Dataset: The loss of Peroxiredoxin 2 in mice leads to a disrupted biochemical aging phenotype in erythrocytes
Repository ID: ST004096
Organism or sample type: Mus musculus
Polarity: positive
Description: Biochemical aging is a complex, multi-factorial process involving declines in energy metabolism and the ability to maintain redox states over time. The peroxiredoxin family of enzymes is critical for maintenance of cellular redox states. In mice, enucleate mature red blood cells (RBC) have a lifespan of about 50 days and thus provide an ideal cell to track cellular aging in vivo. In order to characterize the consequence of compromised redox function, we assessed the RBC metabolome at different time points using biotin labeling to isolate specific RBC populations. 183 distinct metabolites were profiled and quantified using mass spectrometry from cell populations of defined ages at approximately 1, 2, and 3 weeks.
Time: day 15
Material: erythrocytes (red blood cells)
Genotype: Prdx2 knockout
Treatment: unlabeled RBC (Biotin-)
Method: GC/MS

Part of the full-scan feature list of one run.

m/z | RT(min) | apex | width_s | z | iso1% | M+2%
235.3 | 3.02 | 4.1e5 | 2 | - | - | -
130.0 | 3.03 | 3.5e6 | 1 | - | - | -
167.0 | 3.03 | 1.2e6 | 1 | - | - | -
221.1 | 3.05 | 8.0e7 | 1 | 1 | 21 | 12
205.1 | 3.05 | 6.4e6 | 1 | - | - | -
219.4 | 3.05 | 2.6e6 | 1 | - | - | -
206.1 | 3.05 | 1.6e6 | 1 | - | - | -
218.4 | 3.05 | 1.3e6 | 1 | - | - | -
207.1 | 3.05 | 1.2e6 | 5 | 1 | 17 | -
95.1 | 3.05 | 1.2e6 | 1 | - | - | -
158.9 | 3.05 | 4.0e5 | 1 | - | - | -
72.0 | 3.06 | 9.4e6 | 2 | - | - | -
187.3 | 3.10 | 9.7e5 | 2 | - | - | -
166.1 | 3.10 | 3.2e5 | 1 | 1 | 9 | -
130.1 | 3.11 | 3.1e6 | 2 | - | - | -
144.2 | 3.11 | 1.3e6 | 2 | - | - | -
151.1 | 3.14 | 9.7e5 | 1 | - | - | -
244.1 | 3.14 | 5.0e5 | 1 | 1 | 24 | 6
58.1 | 3.15 | 1.5e6 | 1 | - | - | -
146.3 | 3.15 | 3.5e5 | 2 | - | - | -
147.1 | 3.18 | 7.7e6 | 1 | 1 | 17 | 7
153.0 | 3.18 | 4.2e6 | 1 | 1 | 18 | -
155.0 | 3.18 | 1.4e6 | 1 | - | - | -
66.0 | 3.18 | 8.8e5 | 1 | - | - | -
181.1 | 3.18 | 6.7e5 | 1 | - | - | -
131.1 | 3.18 | 4.9e5 | 2 | 1 | 16 | -
152.0 | 3.18 | 4.7e5 | 1 | - | - | -
145.7 | 3.18 | 3.7e5 | 1 | - | - | -
93.0 | 3.18 | 3.3e5 | 1 | - | - | -
117.0 | 3.18 | 3.2e5 | 1 | - | - | -
183.2 | 3.18 | 3.3e5 | 1 | 1 | 19 | 20
74.1 | 3.18 | 3.9e6 | 1 | - | - | -
89.1 | 3.18 | 1.0e6 | 1 | 1 | 13 | 5
116.0 | 3.20 | 8.5e5 | 1 | - | - | -
151.0 | 3.28 | 5.4e5 | 1 | 1 | 11 | 26
56.1 | 3.29 | 1.0e6 | 1 | - | - | -
69.0 | 3.29 | 7.1e5 | 1 | - | - | -
144.1 | 3.29 | 4.9e5 | 1 | - | - | -
59.1 | 3.30 | 4.6e5 | 2 | - | - | -
89.1 | 3.31 | 1.3e6 | 2 | 1 | 10 | 6
